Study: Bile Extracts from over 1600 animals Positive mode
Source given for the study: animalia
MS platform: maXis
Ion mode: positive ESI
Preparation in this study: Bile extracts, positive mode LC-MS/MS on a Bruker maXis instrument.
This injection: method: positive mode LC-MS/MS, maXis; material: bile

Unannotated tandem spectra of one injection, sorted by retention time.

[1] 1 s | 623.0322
540.0059 999
623.0329 839
477.9878 395
558.0193 356
393.9701 238
475.9923 223
455.9886 187
415.9719 163
413.9744 136
331.9510 113
541.0115 104
351.9605 104
289.9435 76
457.9796 67
478.9764 57
353.9539 57
333.9469 49
373.9637 48
269.9375 46
290.9252 45
559.0133 44
395.9643 43
352.9425 41
329.9590 41
287.9477 40
349.9648 40
291.9377 39
411.9783 36

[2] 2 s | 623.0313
540.0057 999
623.0319 872
477.9887 409
558.0164 338
475.9915 259
393.9709 208
455.9878 193
413.9758 162
415.9725 158
331.9535 113
541.0048 111
351.9608 82
289.9435 78
478.9882 59
457.9838 53
287.9485 47
353.9547 44
290.9265 44
416.9594 41
333.9489 41
559.0206 40
311.9462 39
245.9357 37
602.0269 37
395.9684 37
291.9347 37
411.9836 36
373.9672 36

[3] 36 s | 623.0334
540.0065 999
623.0310 788
477.9902 399
558.0176 340
475.9953 210
455.9875 196
413.9755 187
393.9726 172
331.9528 122
415.9727 114
541.0073 90
351.9598 86
289.9417 76
373.9677 71
457.9833 66
353.9560 64
395.9664 62
352.9426 57
287.9412 53
539.8934 47
291.9408 45
557.9268 45
349.9641 42
478.9876 42
194.9161 41
559.0242 39
204.9767 39
329.9643 39

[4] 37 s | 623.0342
540.0056 999
623.0342 953
477.9898 350
558.0141 295
415.9715 217
393.9727 216
475.9982 210
455.9828 168
413.9779 167
331.9527 162
541.0150 134
351.9658 83
457.9840 83
289.9474 70
290.9199 61
349.9655 58
287.9461 58
558.9984 56
395.9654 52
274.9277 51
311.9453 47
353.9569 47
204.9742 45
539.9056 43
291.9378 39
411.9787 38
169.9874 36
125.9882 35

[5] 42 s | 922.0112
922.0200 999
306.0629 55
258.0733 43
789.9780 41
297.0284 40
201.9380 38
175.1113 36
353.0686 34
236.0498 32
220.0728 31
339.1318 29
243.1040 29
322.0434 28
607.1046 28
806.0541 27
198.0852 26
677.9911 26
282.0596 26
178.0602 25
185.9494 25
383.0335 25
613.0026 25
104.1082 25
188.0394 25
314.0765 25
605.1569 25
175.0004 24
274.1028 24

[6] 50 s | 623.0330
540.0070 999
623.0341 885
477.9905 385
558.0164 331
393.9689 256
475.9923 242
455.9858 209
415.9734 157
413.9753 150
331.9531 139
541.0129 119
351.9593 92
457.9884 60
291.9406 58
329.9589 55
287.9431 54
289.9424 54
353.9530 53
559.0220 52
395.9641 50
373.9597 47
125.9918 44
391.9770 41
269.9351 40
349.9601 37
290.9295 37
245.9367 36
478.9864 35

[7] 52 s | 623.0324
540.0048 999
623.0317 914
477.9911 394
558.0181 329
475.9932 252
393.9723 242
455.9868 224
415.9727 156
413.9764 150
541.0065 110
331.9540 91
351.9576 78
457.9847 75
289.9427 74
373.9641 59
290.9275 58
478.9865 57
291.9383 55
353.9579 51
395.9676 50
333.9502 50
287.9458 49
125.9908 49
559.0257 45
269.9374 39
352.9431 38
329.9560 37
391.9702 37

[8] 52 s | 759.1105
622.0297 999
121.0643 535
623.0439 131
623.0240 117
122.0689 86
138.0861 83
621.8969 56
539.9949 54
140.0829 49
622.9308 30
136.0641 29
175.0147 27
220.0662 25
246.0515 24
240.9419 22
184.0723 22
624.0451 21
152.0607 20
306.0897 20
541.0051 19
200.0021 19
206.0520 18
472.0164 18
120.9935 17
238.0560 17
337.9947 17
622.5801 17
183.0786 17

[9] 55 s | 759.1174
622.0291 999
121.0644 481
623.0284 169
138.0901 111
122.0687 65
140.0807 36
540.0134 35
622.9494 23
624.0269 22
139.0947 17
477.9486 14
103.0534 11
622.9131 11

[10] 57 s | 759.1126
622.0290 999
121.0642 402
623.0331 154
138.0914 101
540.0142 46
140.0813 38
122.0691 29
624.0142 20
622.9317 16
558.0140 12

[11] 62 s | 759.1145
622.0282 999
121.0648 379
623.0342 147
138.0900 91
540.0078 45
122.0697 38
621.8939 36
140.0827 28
624.0347 26
621.8487 23
539.9603 15
477.9835 12
123.0724 11

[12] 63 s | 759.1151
622.0287 999
121.0655 401
623.0328 141
138.0909 96
539.9987 39
140.0824 36
122.0667 31
624.0286 24
477.9934 14
558.0189 13
621.8079 12
139.0975 12

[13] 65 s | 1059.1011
121.0640 999
138.0909 554
921.9981 220
122.0675 178
139.0891 125
168.0751 81
152.0288 49
139.1154 45
923.0040 45
306.1102 42
910.6112 42

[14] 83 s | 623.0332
540.0057 999
623.0331 877
477.9893 366
558.0162 287
475.9935 235
393.9704 232
455.9866 194
413.9772 158
415.9727 136
331.9532 121
541.0100 100
289.9437 89
351.9558 73
457.9824 69
478.9845 60
269.9392 53
373.9663 48
245.9322 47
125.9927 45
287.9451 43
291.9385 42
353.9547 42
559.0162 41
329.9563 39
333.9470 38
391.9725 37
292.9247 37
395.9692 34

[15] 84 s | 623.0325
540.0065 999
623.0342 964
477.9896 419
558.0152 361
475.9914 248
393.9725 227
455.9868 224
413.9737 153
415.9760 142
331.9532 123
541.0107 120
289.9438 115
351.9611 111
478.9846 69
457.9839 63
287.9470 58
373.9666 56
269.9334 52
353.9576 50
291.9373 50
559.0228 48
125.9928 48
333.9492 41
395.9683 41
329.9586 39
311.9493 38
349.9674 38
245.9368 36

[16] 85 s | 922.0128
922.0185 999
789.9853 26
677.9717 16
789.8121 13
156.0843 12
483.0760 9
769.9555 9
553.9456 9

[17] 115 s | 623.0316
540.0060 999
623.0316 935
477.9894 388
558.0187 337
475.9937 260
393.9691 256
455.9864 193
413.9779 147
415.9733 142
331.9532 138
541.0095 110
351.9608 89
289.9423 83
457.9878 76
373.9665 57
329.9578 55
287.9475 49
478.9891 49
395.9690 48
333.9491 48
125.9919 42
291.9337 41
411.9826 40
353.9544 38
349.9623 36
371.9648 35
290.9293 35
391.9758 35

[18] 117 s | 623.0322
540.0059 999
623.0329 907
477.9886 371
558.0162 312
393.9691 247
475.9941 233
455.9875 207
413.9744 147
415.9711 144
331.9531 132
541.0084 121
351.9594 98
289.9440 92
353.9526 64
457.9826 59
478.9865 56
329.9589 54
395.9656 51
291.9361 50
333.9503 49
373.9619 48
290.9274 46
287.9454 44
269.9385 40
125.9903 35
349.9614 34
352.9409 33
391.9716 33

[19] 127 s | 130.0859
103.0567 999
128.0428 257

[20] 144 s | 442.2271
215.1393 999
295.1263 597
225.1212 278
195.0796 189
167.0820 175
169.1304 115
114.0514 97
310.1156 86
296.0933 77
216.1384 73
101.0683 70
183.0732 61
264.1048 58
130.0714 57
353.0327 56
425.1988 56
118.0897 52
228.0908 52
298.1599 52
301.1524 52
234.0372 51
164.0606 50
216.0915 49
329.1423 49
233.1174 49
241.2019 48
227.1665 46
252.1376 46

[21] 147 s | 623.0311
540.0063 999
623.0327 856
477.9871 371
558.0167 337
475.9931 266
393.9718 240
455.9861 221
415.9716 163
413.9743 146
541.0076 125
331.9541 124
351.9574 118
457.9855 98
289.9408 89
287.9462 69
353.9560 67
333.9470 66
291.9382 55
478.9849 55
395.9687 48
329.9574 45
245.9379 41
391.9774 41
248.9772 40
416.9478 39
373.9606 36
559.0131 35
539.8819 35

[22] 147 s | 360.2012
139.0733 999
239.0928 427
360.1971 341
157.0882 227
265.1026 223
283.1176 151
140.0781 115
97.0645 114
163.0761 106
105.0297 101
144.0986 70
199.1021 62
164.0746 62
112.0408 60
111.0759 51
155.0637 50
212.0880 50
187.1099 50
98.0679 47
240.0898 44
153.0801 42
220.0810 40
262.1166 36
358.1152 35
109.0647 35
195.0726 34
180.1173 34
188.0611 34

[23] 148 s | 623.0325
540.0052 999
623.0313 864
477.9899 393
558.0162 283
393.9684 214
475.9922 195
455.9846 187
413.9771 151
541.0128 136
415.9718 130
331.9543 119
351.9569 103
289.9423 70
269.9385 52
290.9279 50
457.9801 50
353.9551 48
333.9473 47
352.9396 46
329.9602 46
125.9902 44
478.9755 44
395.9711 43
311.9463 34
291.9399 34
373.9586 33
456.9893 33
559.0080 33

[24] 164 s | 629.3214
629.3198 999
504.3051 112
611.2829 107
504.2771 100
505.3168 98
301.0659 84
267.1231 72
612.3246 62
147.1115 56
593.2982 56
611.1960 56
400.1120 56
402.2288 54
614.2909 54
148.0017 53
486.3257 53
352.1055 51
202.1078 48
457.1351 47
366.2481 46
158.0196 46
413.2401 45
495.2114 45
593.2505 44
258.1578 43
259.1039 43
396.0812 43
612.2881 43

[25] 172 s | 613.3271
613.3282 999
488.3098 114
595.3066 55
470.3015 45
489.3092 42
488.2328 34
452.2840 18
596.3219 18
611.3105 18
471.3114 17
490.3150 17
215.1442 16
183.0415 16
183.1121 15
471.2880 15
490.1900 15
202.0864 14
388.0439 14
204.0968 14
488.1646 14
352.1119 14
241.0942 13
325.0900 13
126.0181 13
470.2170 13
597.3020 13
529.2890 12
305.1004 12

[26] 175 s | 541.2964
169.1330 999
228.0982 749
197.1273 615
314.2082 330
325.1492 269
167.0825 246
280.1304 215
379.1945 183
114.0553 161
217.1492 134
315.2101 108
394.2009 104
229.0975 103
294.1458 99
195.0738 96
249.0822 95
252.1290 89
297.1337 85
250.1308 84
326.1390 81
311.1697 67
179.1201 64
141.0662 64
395.2108 64
365.2108 63
266.1455 63
267.1416 63
126.0203 62

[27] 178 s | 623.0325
540.0065 999
623.0340 862
477.9900 396
558.0174 344
475.9919 226
393.9680 213
455.9861 212
413.9775 173
331.9550 146
415.9715 141
541.0089 110
351.9565 106
289.9410 82
457.9795 63
352.9422 59
395.9669 57
373.9664 55
478.9806 52
353.9537 51
287.9458 50
329.9593 48
290.9266 45
269.9389 45
416.9605 44
125.9926 44
559.0223 42
349.9648 39
311.9464 39

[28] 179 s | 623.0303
540.0049 999
623.0311 903
477.9877 402
558.0173 328
393.9714 251
455.9851 216
475.9933 200
415.9734 175
541.0074 168
413.9763 142
331.9514 121
351.9581 81
289.9407 81
457.9821 78
478.9862 70
329.9573 57
333.9496 52
290.9268 51
395.9651 48
269.9360 48
353.9500 45
373.9644 45
287.9452 44
391.9738 44
125.9923 43
559.0235 43
311.9494 39
416.9647 38

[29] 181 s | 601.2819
476.2665 999
565.2484 506
126.0216 474
583.2498 397
477.2493 387
330.1287 323
440.2505 319
175.1217 308
458.2331 276
243.1399 272
585.2642 266
599.3015 251
208.0580 244
185.1576 242
411.1709 234
350.2213 225
537.2288 221
189.1185 219
200.0661 217
441.2415 215
430.2293 213
522.2089 213
255.1693 210
228.0694 208
474.2927 206
567.2179 202
177.1309 198
531.2026 189

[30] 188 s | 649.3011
495.2522 999
137.0453 919
352.2249 751
209.1282 591
477.2489 382
335.1960 378
227.1422 361
126.0207 306
353.2153 255
605.3509 225
496.2544 214
607.3420 191
647.3119 183
633.3160 155
351.2421 146
352.1556 144
461.2084 142
522.3084 141
223.1166 139
477.1837 137
478.2281 135
317.1962 135
509.3217 133
587.3403 130
526.3199 126
508.2551 125
604.3184 125
336.1990 119

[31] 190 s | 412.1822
234.1349 999
280.1407 305
235.1363 145
220.1171 136
126.0229 48
281.1498 47
221.1261 46
152.0566 42
136.0703 33
131.0839 31
137.0500 30
185.0937 30
164.0565 29
138.0622 25
319.1533 23
262.1015 23
220.0765 22
236.1477 21
282.1388 20
278.1313 20
278.1088 19
143.0795 18
197.0746 17
164.0269 16
210.1081 16
241.1154 16
209.1270 16
153.0423 16

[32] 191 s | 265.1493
126.0222 999
137.0442 217
108.0138 153
197.1321 90
183.1175 87
209.1307 83
196.0827 80
159.1170 74
145.0984 68
199.1445 63
207.1053 62
221.1421 62
195.1164 58
157.1055 53
115.0578 53
131.0854 52
121.0871 49
251.1704 47
249.1626 45
227.1368 43
211.1492 43
120.0792 42
135.0833 41
223.1520 41
121.0612 40
187.1523 38
128.0185 38
164.0719 38

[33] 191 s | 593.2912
593.2978 999
468.2740 582
126.0203 195
469.2823 147
466.2714 84
558.2600 82
557.2622 79
208.0656 78
339.1789 77
137.0536 73
399.1971 72
171.1102 70
236.0489 68
467.2907 67
209.0707 61
337.1753 60
575.2762 60
432.2527 59
360.1189 57
188.1268 52
309.1894 52
432.2147 52
393.2032 51
229.1571 51
213.0839 51
397.2019 51
215.1489 50
470.2944 50

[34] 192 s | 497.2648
497.2682 999
322.2167 383
372.2545 365
126.0214 358
197.1298 205
208.0630 199
215.1391 142
447.2294 139
479.2611 128
465.2376 126
354.2296 90
173.1166 89
355.2469 87
373.2549 85
323.2177 71
199.1151 70
304.2013 70
224.1365 63
372.1842 55
183.1156 54
211.1461 54
338.2099 54
448.2348 53
237.1572 53
280.1837 53
187.1487 52
195.1149 52
320.2058 52

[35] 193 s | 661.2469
215.1433 999
629.1966 453
340.1499 361
126.0220 320
208.0651 320
659.3275 274
197.1333 259
534.3206 254
182.0616 251
137.0457 230
630.2245 179
611.2114 175
536.3246 162
658.3166 159
216.1466 144
114.0677 137
145.1057 131
535.3012 128
593.1920 120
187.1463 116
630.1826 110
186.0831 109
623.3039 106
226.0592 103
567.2042 103
643.2386 98
130.0835 96
522.2029 96

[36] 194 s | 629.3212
629.3217 999
627.3270 300
100.0763 136
611.3046 103
502.3246 86
504.2858 86
504.3193 84
613.3167 68
126.0220 66
486.2949 57
609.3197 57
227.1416 56
506.2719 53
367.2256 48
488.2850 46
114.0651 44
173.0530 43
349.2256 43
468.2680 43
506.3212 43
213.1250 43
507.3310 43
486.2568 42
614.2643 38
503.3146 37
505.2458 36
508.3047 35
614.3146 34

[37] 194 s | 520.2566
126.0213 999
197.1302 562
208.0667 531
281.1862 490
323.2000 479
269.1552 379
263.1780 374
341.2097 366
253.1945 325
396.2168 296
299.1982 288
424.2106 282
406.1965 266
271.2031 260
251.1818 259
209.1298 256
227.1432 243
215.1424 243
305.1898 237
251.1500 234
466.2122 221
211.1402 219
169.0996 218
159.1178 199
171.1156 199
448.2119 197
147.1168 197
295.1993 196

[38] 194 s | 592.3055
592.3047 999
467.2887 779
468.2911 214
574.2935 115
576.2794 75
431.2634 69
556.2858 65
469.2896 53
468.2360 49
126.0207 48
470.2807 45
575.2839 40
467.1730 39
414.2372 38
215.1350 34
340.1556 33
185.0640 32
208.0565 31
229.1581 31
449.2906 30
557.2623 29
450.2439 28
396.1963 27
281.1817 26
371.1857 26
245.1091 26
466.2420 25
509.2317 24

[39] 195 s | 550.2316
126.0211 999
325.1823 408
279.1693 282
197.1260 276
215.1451 272
213.1259 243
343.1811 228
208.0621 222
333.2213 220
351.2324 219
148.0050 217
307.1718 211
496.1907 203
353.1712 196
329.1693 189
297.1844 183
311.1635 180
209.1321 171
478.1800 170
229.1613 167
281.1910 165
299.1976 159
326.1716 157
327.1943 155
450.1969 151
460.2550 149
298.1873 144
267.1699 140

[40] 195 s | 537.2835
411.2954 999
126.0164 526
281.1860 512
208.0567 509
137.0466 452
323.2009 410
279.1740 347
341.2067 321
197.1299 266
213.1250 265
269.1482 252
227.1458 251
148.0043 243
412.2965 240
442.2219 238
466.2283 230
267.1656 213
157.1052 209
133.1064 208
191.1480 201
263.1786 201
349.1796 198
179.0719 197
185.0949 197
185.1266 197
281.1464 197
200.0742 196
246.0826 195

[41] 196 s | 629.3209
629.3250 999
504.3396 438
627.2867 217
486.3054 194
506.3379 161
486.3337 161
611.3283 153
488.3142 129
126.0208 105
609.2927 103
505.3465 102
505.3039 89
613.2713 84
213.1234 81
507.3022 79
612.3620 76
483.2581 74
613.3259 70
608.2872 69
502.2689 66
208.0677 65
611.2595 61
504.1945 61
487.3197 57
505.2585 55
486.2106 54
222.0954 51
209.1260 49

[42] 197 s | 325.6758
126.0216 999
138.0225 171
137.0445 120
108.0132 117
233.0333 98
251.0420 70
306.1310 66
159.1208 62
127.0248 61
165.0555 58
221.1600 51
215.0310 49
202.1599 46
213.1210 44
215.1477 43
228.0833 43
189.0974 43
152.0447 42
185.1302 42
295.2103 41
153.0731 41
223.1645 39
291.1869 39
100.0608 38
186.0960 38
235.1543 37
128.0196 36
306.1601 35

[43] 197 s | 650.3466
606.3571 999
481.3454 592
138.0210 434
607.3677 427
650.3397 250
478.2589 241
588.3431 238
126.0198 194
353.2430 179
482.3471 163
608.3655 154
137.0444 135
570.3408 118
526.2939 108
526.2306 106
335.2011 96
612.2284 93
633.2874 92
463.3358 86
647.2881 85
354.2497 85
607.2673 82
633.3342 82
589.3469 76
208.0625 71
490.2666 71
367.1672 68
492.1722 67

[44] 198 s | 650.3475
606.3578 999
650.3438 491
607.3611 350
525.3338 160
588.3492 159
481.3425 145
608.3580 114
630.2341 81
633.2518 59
589.3507 58
490.2294 55
632.3394 55
648.2495 54
482.3403 54
508.2399 53
612.2366 53
126.0231 49
570.3385 42
365.2051 39
526.2961 39
520.1799 37
648.3314 35
570.2114 34
633.3347 34
552.2097 32
590.3482 31
647.3268 30
491.2203 29

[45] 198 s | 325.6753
126.0223 999
128.0160 70
108.0120 70
214.1575 43
127.0233 39
202.1547 35
223.1644 34
181.1334 34
186.1249 28
193.1343 28
201.1523 26
168.1277 23
323.2478 21
233.0346 20
309.2335 18
188.1412 16
203.1558 15
161.1201 14
209.1267 14
251.0474 14

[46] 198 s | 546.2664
126.0218 999
432.1841 534
307.1691 355
208.0647 339
367.1914 283
321.1850 259
339.1969 238
385.1981 192
279.1717 173
433.1892 173
349.1859 166
510.2181 124
297.1852 121
209.1354 116
325.1757 110
308.1691 109
343.1547 106
261.1641 102
293.1859 88
357.2052 85
464.2150 79
227.1436 75
335.2038 75
199.1492 74
311.1999 74
323.1982 73
474.2263 73
331.1675 73

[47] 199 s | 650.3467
606.3560 999
607.3610 378
481.3408 315
588.3452 269
650.3447 155
570.3384 113
608.3621 106
482.3430 94
589.3517 92
463.3340 62
445.3166 60
147.1125 38
126.0231 38
525.3228 38
337.2204 37
508.2420 36
630.2516 32
365.2103 32
632.3273 32
612.2328 31
571.3430 29
137.0458 28
208.0636 27
490.2065 26
570.2192 25
590.3567 25
367.1776 25
130.0813 24

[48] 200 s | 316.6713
126.0215 999
114.0527 189
108.0118 148
315.1040 110
159.1155 93
137.0469 81
149.0586 77
315.1460 76
132.0787 72
140.0751 62
159.0894 62
115.0628 62
284.0820 57
116.0682 56
253.1943 54
226.1249 52
281.1962 52
270.1647 52
195.0994 51
183.0990 50
209.0978 49
227.1418 49
240.1264 49
201.1532 48
256.1437 48
202.0725 47
293.1790 47
127.0246 46

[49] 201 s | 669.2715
490.2249 999
615.2373 867
365.2077 608
472.2132 492
430.2043 435
319.2052 424
337.2147 416
448.2148 414
347.1978 407
573.2292 380
491.2269 291
126.0221 270
305.1898 268
323.1988 260
279.1747 256
444.2203 255
633.2464 253
508.2367 248
616.2429 247
404.1873 210
383.2210 198
406.2003 190
147.1133 187
446.1996 167
462.2303 156
597.2285 141
366.2065 138
473.2133 137

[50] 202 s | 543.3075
126.0228 999
349.2131 662
371.2564 524
208.0634 407
367.2209 403
353.2416 308
331.2059 260
418.2950 250
492.2390 245
400.2708 225
541.3005 220
147.1140 209
227.1400 200
175.1143 199
361.1482 194
385.2379 191
199.1459 185
291.1771 179
353.2030 179
508.2322 170
381.2023 167
148.0050 162
321.2226 161
383.2196 160
509.2240 147
474.2052 145
261.1675 140
185.0990 139

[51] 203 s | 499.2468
126.0223 999
208.0629 634
499.2408 601
356.2184 436
338.2100 407
130.0849 311
481.2221 275
374.2330 271
175.1202 269
199.1434 265
336.2390 246
215.1386 225
310.2111 216
147.1148 204
137.0464 200
335.2386 192
249.1635 179
460.2402 166
293.1911 164
253.1479 159
197.1320 157
213.1555 156
107.0900 153
145.0659 153
229.1472 153
211.1128 148
239.1459 148
277.1590 142
